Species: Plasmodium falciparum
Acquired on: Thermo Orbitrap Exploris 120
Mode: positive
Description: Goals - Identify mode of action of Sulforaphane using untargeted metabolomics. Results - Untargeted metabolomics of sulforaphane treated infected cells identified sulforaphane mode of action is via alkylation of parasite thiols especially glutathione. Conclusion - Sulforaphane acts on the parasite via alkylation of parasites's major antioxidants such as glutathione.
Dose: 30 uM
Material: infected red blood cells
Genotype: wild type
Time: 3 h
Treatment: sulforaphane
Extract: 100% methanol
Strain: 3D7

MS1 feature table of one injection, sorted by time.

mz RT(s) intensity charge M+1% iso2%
104.107 1169 5.1e5 - - -
679.542 1173 3.7e5 - - -
340.273 1173 3.4e5 - - -
340.249 1181 2.6e5 - - -
88.076 1183 1.1e6 - - -
74.096 1185 7.6e5 - - -
340.273 1187 3.6e5 - - -
679.550 1188 4.5e5 - - -
74.096 1195 8.5e5 - - -
166.089 1195 3.7e5 - - -
227.168 1196 4.1e5 - - -
88.076 1199 1.0e6 - - -
74.096 1199 8.5e5 - - -
227.168 1209 4.0e5 - - -
88.076 1210 9.6e5 - - -
679.542 1211 3.9e5 - - -
162.149 1212 1.5e6 - - -
340.273 1212 3.4e5 - - -
276.728 1212 2.6e5 - - -
340.246 1213 4.4e5 2 44 -
104.107 1214 4.1e5 - - -
74.096 1217 7.6e5 - - -
100.112 1219 7.3e5 - - -
227.169 1219 3.3e5 - - -
162.149 1220 1.9e6 - - -
74.096 1222 7.9e5 - - -
340.246 1228 5.0e5 2 26 -
227.168 1228 4.6e5 - - -
475.873 1230 3.1e5 - - -
75.613 1233 1.4e6 - - -
340.273 1234 4.4e5 - - -
75.613 1245 1.3e6 - - -
104.107 1248 3.7e5 - - -
74.096 1249 8.5e5 - - -
